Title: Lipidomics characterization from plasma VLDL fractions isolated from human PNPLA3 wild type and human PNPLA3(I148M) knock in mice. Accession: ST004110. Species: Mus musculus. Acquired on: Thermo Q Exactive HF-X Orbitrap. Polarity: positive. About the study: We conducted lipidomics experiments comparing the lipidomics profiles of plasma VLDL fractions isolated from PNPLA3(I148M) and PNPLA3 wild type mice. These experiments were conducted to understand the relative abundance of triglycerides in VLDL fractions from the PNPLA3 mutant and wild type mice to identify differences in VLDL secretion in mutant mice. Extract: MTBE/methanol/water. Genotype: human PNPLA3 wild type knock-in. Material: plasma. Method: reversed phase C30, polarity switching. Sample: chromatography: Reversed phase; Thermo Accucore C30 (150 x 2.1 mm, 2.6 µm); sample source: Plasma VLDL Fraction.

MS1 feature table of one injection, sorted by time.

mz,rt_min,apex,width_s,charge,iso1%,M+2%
274.2013,18.38,1.2e5,19,-,-,-
211.1439,18.38,1.2e5,9,-,-,-
255.1449,18.40,1.7e5,61,-,-,-
251.1252,18.40,1.3e5,13,-,-,-
633.5772,18.40,1.2e5,18,-,-,-
240.1705,18.41,1.6e5,53,-,-,-
243.0193,18.41,1.2e5,14,-,-,-
277.2020,18.41,1.1e5,8,-,-,-
315.1774,18.43,3.6e5,395,-,-,-
537.5258,18.43,1.8e5,76,-,-,-
408.3321,18.43,1.6e5,75,-,-,-
218.1079,18.43,1.3e5,10,-,-,-
203.1503,18.43,1.3e5,17,-,-,-
294.2277,18.43,1.2e5,15,-,-,-
224.1500,18.44,1.7e5,327,-,-,-
207.1492,18.46,1.4e5,18,-,-,-
1011.9182,18.47,2.9e5,8,1,85,-
1052.9477,18.47,2.5e5,7,1,59,-
323.1826,18.47,1.5e5,47,-,-,-
766.7167,18.47,1.3e5,8,-,-,-
429.3187,18.47,1.3e5,19,-,-,-
536.5232,18.49,4.5e5,81,-,-,-
1026.9305,18.49,3.8e5,7,1,78,-
288.9218,18.49,1.5e5,24,-,-,-
278.1598,18.49,1.2e5,11,-,-,-
313.9961,18.50,1.9e5,184,-,-,-
224.9145,18.50,1.5e5,26,-,-,-
665.5988,18.52,1.9e5,14,-,-,-
466.3758,18.52,1.5e5,5,-,-,-
340.3322,18.52,1.4e5,39,-,-,-
228.1169,18.52,1.4e5,10,-,-,-
266.2226,18.52,1.3e5,9,-,-,-
545.5408,18.52,1.1e5,9,-,-,-
214.0499,18.53,2.1e5,292,-,-,-
406.2929,18.53,1.5e5,25,-,-,-
725.6883,18.53,1.4e5,4,-,-,-
264.1809,18.53,1.2e5,13,-,-,-
295.2127,18.55,1.7e5,25,-,-,-
327.0080,18.55,1.6e5,19,-,-,-
218.1080,18.55,1.5e5,4,-,-,-
293.2086,18.55,1.4e5,25,-,-,-
235.1915,18.55,1.3e5,21,-,-,-
297.2033,18.56,1.4e5,26,-,-,-
413.3236,18.56,1.4e5,12,-,-,-
392.2876,18.56,1.2e5,6,-,-,-
254.1609,18.57,1.6e5,246,-,-,-
453.3980,18.57,1.4e5,18,-,-,-
212.1757,18.57,1.4e5,8,-,-,-
384.3471,18.60,1.6e5,32,-,-,-
277.2020,18.60,1.4e5,13,-,-,-
222.1348,18.60,1.3e5,30,-,-,-
554.5330,18.60,1.2e5,9,-,-,-
606.6021,18.62,2.4e5,146,-,-,-
496.3847,18.62,1.6e5,29,-,-,-
321.2642,18.62,1.4e5,39,-,-,-
542.4266,18.63,1.6e5,142,-,-,-
577.5149,18.63,1.6e5,53,-,-,-
278.1601,18.63,1.2e5,7,-,-,-
281.1722,18.65,1.5e5,61,-,-,-
429.3187,18.66,2.1e5,11,-,-,-
1017.8939,18.66,1.6e5,7,-,-,-
335.2189,18.66,1.4e5,19,-,-,-
432.2805,18.68,1.7e5,419,-,-,-
230.1751,18.68,1.3e5,12,-,-,-
214.1801,18.69,1.6e5,89,-,-,-
995.9117,18.69,1.5e5,5,-,-,-
278.2688,18.69,1.4e5,18,-,-,-
270.1559,18.69,1.2e5,11,-,-,-
291.2537,18.71,1.7e5,102,-,-,-
679.6352,18.71,1.7e5,46,-,-,-
590.6068,18.71,1.5e5,43,-,-,-
373.1832,18.71,1.3e5,6,-,-,-
341.1569,18.72,1.6e5,59,-,-,-
203.1503,18.72,1.1e5,7,-,-,-
667.6625,18.74,1.4e5,17,-,-,-
293.1968,18.74,1.3e5,12,-,-,-
545.5410,18.74,1.3e5,14,-,-,-
669.6289,18.75,1.6e5,16,-,-,-
513.4196,18.75,1.5e5,24,-,-,-
263.1491,18.75,1.4e5,20,-,-,-
241.0696,18.75,1.3e5,22,-,-,-
272.1855,18.75,1.3e5,8,-,-,-
266.1474,18.75,1.2e5,5,-,-,-
333.2397,18.76,1.2e5,11,-,-,-
637.6247,18.78,1.5e5,17,-,-,-
605.6003,18.79,4.4e5,140,-,-,-
517.5096,18.79,1.7e5,96,-,-,-
645.6660,18.79,1.5e5,11,-,-,-
265.1325,18.79,1.4e5,11,-,-,-
766.7172,18.79,1.4e5,12,-,-,-
341.1116,18.79,1.4e5,18,-,-,-
240.1530,18.79,1.3e5,10,-,-,-
407.3349,18.79,1.1e5,6,-,-,-
647.5595,18.81,1.5e5,7,-,-,-
364.3054,18.81,1.5e5,47,-,-,-
315.1224,18.81,1.3e5,11,-,-,-
240.1079,18.81,1.2e5,11,-,-,-
338.2174,18.82,1.9e5,98,-,-,-
408.3324,18.82,1.9e5,39,-,-,-
452.3582,18.82,1.8e5,62,-,-,-
559.5565,18.82,1.6e5,27,-,-,-
354.2850,18.82,1.4e5,7,-,-,-
243.0193,18.82,1.3e5,21,-,-,-
279.1576,18.82,1.3e5,15,-,-,-
218.1079,18.82,1.2e5,4,-,-,-
262.1131,18.84,1.9e5,110,-,-,-
294.9388,18.84,1.9e5,271,-,-,-
203.1503,18.84,1.2e5,16,-,-,-
646.5921,18.84,1.1e5,5,-,-,-
648.6303,18.85,1.7e5,40,-,-,-
293.1723,18.85,1.5e5,4,-,-,-
283.0699,18.85,1.3e5,9,-,-,-
311.1445,18.87,1.6e5,48,-,-,-
266.1475,18.87,1.5e5,21,-,-,-
522.5078,18.87,1.3e5,5,-,-,-
257.1142,18.87,1.2e5,12,-,-,-
243.1564,18.90,2.5e5,133,-,-,-
309.1305,18.90,1.9e5,192,-,-,-
331.2090,18.90,1.8e5,60,-,-,-
659.5140,18.90,1.7e5,34,-,-,-
263.1866,18.90,1.4e5,18,-,-,-
210.0984,18.90,1.4e5,18,-,-,-
518.2599,18.90,1.4e5,5,-,-,-
281.1722,18.90,1.3e5,30,-,-,-
665.5986,18.91,1.7e5,15,-,-,-
494.4765,18.91,1.5e5,8,-,-,-
355.2453,18.91,1.2e5,7,-,-,-
299.1824,18.93,4.4e5,397,-,-,-
323.1453,18.93,1.7e5,53,-,-,-
230.1751,18.93,1.5e5,11,-,-,-
454.2930,18.93,1.2e5,7,-,-,-
302.2335,18.94,1.3e5,29,-,-,-
409.3716,18.94,1.3e5,9,-,-,-
329.1570,18.94,1.2e5,8,-,-,-
212.1395,18.94,1.2e5,5,-,-,-
281.2334,18.94,1.2e5,5,-,-,-
211.0965,18.96,1.3e5,4,-,-,-
207.1492,18.97,1.3e5,18,-,-,-
279.1441,18.97,1.2e5,11,-,-,-
415.3031,18.98,2.9e5,189,-,-,-
213.1096,19.00,3.8e5,317,-,-,-
369.2976,19.00,2.5e5,291,-,-,-
263.1492,19.00,1.7e5,47,-,-,-
323.2190,19.00,1.4e5,11,-,-,-
220.9345,19.00,1.2e5,13,-,-,-
545.5406,19.01,1.4e5,11,-,-,-
662.6640,19.01,1.4e5,5,-,-,-
204.1238,19.01,1.3e5,40,-,-,-
325.1983,19.03,2.1e5,281,-,-,-
277.2020,19.03,1.5e5,35,-,-,-
335.2190,19.03,1.4e5,9,-,-,-
503.4938,19.03,1.4e5,15,-,-,-
1071.9403,19.03,1.4e5,11,-,-,-
740.5786,19.03,1.4e5,18,-,-,-
281.2335,19.03,1.2e5,11,-,-,-
357.1517,19.03,1.2e5,10,-,-,-
293.1723,19.04,1.9e5,15,-,-,-
432.2381,19.04,1.3e5,7,-,-,-
293.1967,19.04,1.3e5,6,-,-,-
286.2376,19.04,1.3e5,13,-,-,-
293.2085,19.04,1.2e5,11,-,-,-
327.2014,19.04,1.2e5,7,-,-,-
343.1536,19.04,1.2e5,10,-,-,-
354.2849,19.06,1.5e5,21,-,-,-
648.6302,19.06,1.5e5,4,-,-,-
814.7149,19.06,1.4e5,25,-,-,-
240.1080,19.06,1.2e5,6,-,-,-
430.3642,19.07,1.6e5,34,-,-,-
282.1175,19.07,1.5e5,49,-,-,-
264.1810,19.07,1.4e5,43,-,-,-
257.1142,19.07,1.2e5,9,-,-,-
219.1449,19.09,2.7e5,310,-,-,-
265.1323,19.09,1.7e5,10,-,-,-
483.2721,19.09,1.4e5,9,-,-,-
665.5993,19.10,2.6e5,62,-,-,-
650.6453,19.10,1.7e5,4,-,-,-
226.0991,19.12,2.4e5,152,-,-,-
661.6085,19.12,1.4e5,12,-,-,-
338.1079,19.13,1.9e5,94,-,-,-
248.1120,19.13,1.5e5,10,-,-,-
557.4458,19.13,1.2e5,10,-,-,-
301.1260,19.13,1.2e5,9,-,-,-
385.2925,19.16,2.2e5,237,-,-,-
245.1360,19.16,1.2e5,11,-,-,-
791.6889,19.16,1.2e5,12,-,-,-
592.5645,19.17,3.5e5,51,1,30,-
995.9122,19.17,2.7e5,7,1,76,-
297.2035,19.17,1.2e5,6,-,-,-
275.1466,19.17,1.2e5,14,-,-,-
221.1012,19.19,1.8e5,100,-,-,-
222.1349,19.19,1.7e5,16,-,-,-
261.2423,19.19,1.6e5,12,-,-,-
1017.8936,19.20,3.3e5,8,1,68,-
662.6648,19.20,1.5e5,9,-,-,-
230.2479,19.20,1.3e5,19,-,-,-
231.1350,19.22,1.8e5,369,-,-,-
327.0081,19.22,1.8e5,44,-,-,-
510.4033,19.22,1.4e5,7,-,-,-
293.2085,19.22,1.3e5,19,-,-,-
243.0193,19.22,1.2e5,15,-,-,-
265.0034,19.23,1.9e5,379,-,-,-
717.7233,19.23,1.6e5,10,-,-,-
262.1131,19.23,1.2e5,13,-,-,-
248.1241,19.25,1.9e5,138,-,-,-
268.1397,19.25,1.8e5,395,-,-,-
360.3236,19.25,1.5e5,15,-,-,-
329.1569,19.25,1.4e5,17,-,-,-
287.1465,19.26,2.1e5,234,-,-,-
469.3931,19.26,2.1e5,384,-,-,-
740.7006,19.26,1.6e5,20,-,-,-
321.2642,19.26,1.5e5,20,-,-,-
343.2454,19.26,1.3e5,7,-,-,-
356.2852,19.28,2.0e5,242,-,-,-
228.1456,19.28,1.6e5,56,-,-,-
306.0312,19.28,1.5e5,34,-,-,-
353.2296,19.28,1.4e5,8,-,-,-
204.1240,19.28,1.3e5,11,-,-,-
240.1898,19.28,1.3e5,14,-,-,-
313.1619,19.29,2.3e5,214,-,-,-
812.6564,19.29,1.9e5,4,-,-,-
944.7554,19.29,1.5e5,4,-,-,-
688.5212,19.29,1.5e5,10,-,-,-
309.1677,19.29,1.4e5,8,-,-,-
211.1440,19.29,1.3e5,8,-,-,-
637.6249,19.31,1.5e5,27,-,-,-
381.3404,19.31,1.5e5,14,-,-,-
302.2337,19.31,1.3e5,3,-,-,-
311.2557,19.32,2.0e5,252,-,-,-
221.1759,19.32,1.9e5,251,-,-,-
743.6783,19.32,1.4e5,11,-,-,-
661.6087,19.32,1.3e5,6,-,-,-
277.0693,19.32,1.3e5,4,-,-,-
723.5219,19.34,1.2e5,5,-,-,-
916.7397,19.35,3.7e5,13,-,-,-
531.5251,19.35,2.5e5,104,-,-,-
224.9139,19.35,1.7e5,11,-,-,-
766.7178,19.35,1.6e5,30,-,-,-
266.2225,19.35,1.2e5,10,-,-,-
341.1116,19.35,1.1e5,19,-,-,-
578.5703,19.36,1.9e5,17,-,-,-
420.3318,19.36,1.7e5,31,-,-,-
265.1325,19.36,1.4e5,11,-,-,-
207.1492,19.36,1.4e5,18,-,-,-
278.1601,19.36,1.4e5,25,-,-,-
966.7555,19.38,5.1e5,6,1,69,41
429.3188,19.38,1.5e5,19,-,-,-
510.4032,19.38,1.4e5,6,-,-,-
209.1648,19.38,1.3e5,23,-,-,-
261.1962,19.38,1.3e5,18,-,-,-
295.2127,19.39,2.0e5,89,-,-,-
466.3759,19.39,1.5e5,9,-,-,-
814.7149,19.39,1.5e5,11,-,-,-
706.5941,19.39,1.4e5,13,-,-,-
274.2015,19.39,1.1e5,5,-,-,-
341.2660,19.41,3.7e5,352,-,-,-
217.1198,19.41,1.2e5,39,-,-,-
918.7436,19.41,1.2e5,13,-,-,-
246.1203,19.42,1.7e5,96,-,-,-
550.5388,19.42,1.4e5,6,-,-,-
241.0695,19.42,1.4e5,15,-,-,-
409.3719,19.42,1.4e5,5,-,-,-
354.2851,19.42,1.3e5,7,-,-,-
709.6133,19.44,4.6e5,272,-,-,-
297.1670,19.44,1.9e5,161,-,-,-
321.2640,19.44,1.5e5,6,-,-,-
496.3846,19.44,1.3e5,6,-,-,-
669.6294,19.44,1.1e5,10,-,-,-
840.7082,19.45,2.3e5,11,-,-,-
329.1570,19.45,1.8e5,15,-,-,-
229.1048,19.45,1.7e5,15,-,-,-
281.1720,19.45,1.7e5,9,-,-,-
522.5080,19.45,1.7e5,7,-,-,-
201.1234,19.45,1.6e5,13,-,-,-
739.5727,19.47,3.3e5,165,1,46,-
744.6733,19.47,2.3e5,99,-,-,-
364.3055,19.47,1.6e5,25,-,-,-
210.0850,19.47,1.4e5,15,-,-,-
323.2190,19.47,1.3e5,18,-,-,-
272.1855,19.47,1.3e5,17,-,-,-
659.5141,19.47,1.2e5,22,-,-,-
917.7432,19.48,2.7e5,14,-,-,-
761.6722,19.48,2.3e5,102,-,-,-
308.2431,19.48,2.1e5,316,-,-,-
542.4267,19.48,2.0e5,35,-,-,-
746.5633,19.48,1.8e5,20,-,-,-
286.2376,19.48,1.5e5,15,-,-,-
969.7596,19.48,1.3e5,6,-,-,-
648.6302,19.50,1.7e5,18,-,-,-
283.1874,19.50,1.7e5,36,-,-,-
293.1721,19.50,1.5e5,16,-,-,-
661.6089,19.50,1.3e5,5,-,-,-
240.1900,19.50,1.2e5,6,-,-,-
562.5755,19.51,2.6e5,97,-,-,-
267.1568,19.51,1.8e5,100,-,-,-
271.1764,19.51,1.5e5,24,-,-,-
497.4242,19.51,1.3e5,11,-,-,-
344.1760,19.53,3.5e5,215,-,-,-
453.3981,19.53,1.6e5,20,-,-,-
283.0701,19.53,1.4e5,7,-,-,-
251.1254,19.53,1.3e5,23,-,-,-
323.1825,19.54,1.7e5,59,-,-,-
255.1449,19.54,1.6e5,47,-,-,-
277.2020,19.54,1.6e5,10,-,-,-
333.2397,19.54,1.4e5,10,-,-,-
295.2243,19.54,1.3e5,13,-,-,-
483.2721,19.55,1.6e5,22,-,-,-
265.1326,19.55,1.4e5,8,-,-,-
335.2189,19.55,1.4e5,12,-,-,-
419.3150,19.55,1.3e5,16,-,-,-
866.7237,19.57,4.4e5,13,-,-,-
266.1475,19.57,1.8e5,27,-,-,-
452.3581,19.57,1.7e5,48,-,-,-
335.9782,19.57,1.2e5,7,-,-,-
947.7108,19.58,4.2e5,7,1,68,-
1071.9387,19.58,1.4e5,6,-,-,-
293.1967,19.58,1.4e5,12,-,-,-
341.2301,19.58,1.3e5,7,-,-,-
723.5181,19.58,1.3e5,12,-,-,-
285.1921,19.58,1.2e5,12,-,-,-
283.2243,19.60,3.2e5,314,-,-,-
997.7265,19.60,2.7e5,5,1,76,-
252.1447,19.60,1.5e5,33,-,-,-
235.1300,19.62,2.7e5,646,-,-,-
279.1441,19.62,1.6e5,25,-,-,-
214.0897,19.62,1.6e5,12,-,-,-
254.1609,19.63,1.8e5,72,-,-,-
686.6562,19.63,1.7e5,41,-,-,-
265.0034,19.63,1.7e5,13,-,-,-
341.1117,19.63,1.6e5,14,-,-,-
688.5207,19.63,1.5e5,19,-,-,-
216.1457,19.63,1.4e5,6,-,-,-
209.1648,19.63,1.4e5,10,-,-,-
222.1347,19.64,1.5e5,18,-,-,-
211.0966,19.64,1.4e5,8,-,-,-
240.1080,19.64,1.3e5,7,-,-,-
740.7021,19.66,1.8e5,24,-,-,-
373.1831,19.66,1.4e5,35,-,-,-
444.3236,19.66,1.3e5,17,-,-,-
499.4037,19.67,1.3e5,7,-,-,-
816.7081,19.69,4.9e5,11,1,54,-
633.6316,19.69,4.3e5,112,-,-,-
564.5563,19.69,4.2e5,62,1,40,-
867.7270,19.69,2.5e5,20,-,-,-
898.6984,19.69,2.1e5,12,-,-,-
821.6636,19.69,1.9e5,3,-,-,-
340.3321,19.69,1.9e5,9,-,-,-
323.2190,19.69,1.5e5,12,-,-,-
743.6786,19.69,1.4e5,12,-,-,-
895.7445,19.69,1.3e5,5,-,-,-
278.1599,19.70,1.7e5,19,-,-,-
210.0985,19.72,1.4e5,15,-,-,-
926.7156,19.73,1.6e5,3,-,-,-
725.6880,19.73,1.4e5,16,-,-,-
210.0850,19.73,1.4e5,7,-,-,-
341.1567,19.73,1.3e5,3,-,-,-
916.7393,19.75,1.7e5,5,-,-,-
277.2019,19.75,1.6e5,7,-,-,-
281.1720,19.75,1.5e5,12,-,-,-
765.7190,19.75,1.4e5,13,-,-,-
766.7175,19.76,1.6e5,18,-,-,-
265.1265,19.76,1.5e5,9,-,-,-
270.1558,19.76,1.2e5,15,-,-,-
791.6925,19.78,2.6e5,26,-,-,-
219.0858,19.78,1.8e5,125,-,-,-
309.1305,19.78,1.7e5,20,-,-,-
605.5792,19.78,1.7e5,6,-,-,-
244.1404,19.78,1.7e5,63,-,-,-
338.1079,19.78,1.5e5,35,-,-,-
231.1200,19.78,1.5e5,5,-,-,-
279.1576,19.78,1.4e5,20,-,-,-
973.7264,19.81,4.1e5,5,-,-,-
1039.8071,19.81,2.3e5,4,-,-,-
272.1855,19.81,1.4e5,7,-,-,-
251.1252,19.81,1.4e5,11,-,-,-
261.2424,19.81,1.3e5,7,-,-,-
216.1594,19.81,1.3e5,5,-,-,-
453.3252,19.82,1.7e5,40,-,-,-
840.7085,19.82,1.5e5,3,-,-,-
469.3933,19.84,1.9e5,15,-,-,-
212.1757,19.84,1.5e5,23,-,-,-
587.5877,19.84,1.4e5,13,-,-,-
392.2879,19.84,1.4e5,6,-,-,-
262.1130,19.84,1.2e5,5,-,-,-
994.7863,19.85,3.0e5,4,1,60,-
659.5143,19.85,1.2e5,4,-,-,-
939.7763,19.87,3.3e5,8,-,-,-
272.9696,19.87,2.1e5,109,-,-,-
230.2478,19.87,1.7e5,19,-,-,-
743.6774,19.87,1.3e5,7,-,-,-
847.6796,19.88,2.5e5,19,-,-,-
249.1706,19.88,2.4e5,231,-,-,-
735.6377,19.88,2.1e5,37,-,-,-
510.4038,19.88,2.0e5,34,-,-,-
615.4878,19.88,1.8e5,19,-,-,-
844.7298,19.88,1.8e5,10,-,-,-
453.3981,19.88,1.8e5,15,-,-,-
293.1721,19.88,1.7e5,14,-,-,-
214.1801,19.88,1.5e5,3,-,-,-
897.6951,19.89,3.7e5,11,1,69,-
392.3134,19.89,3.2e5,138,-,-,-
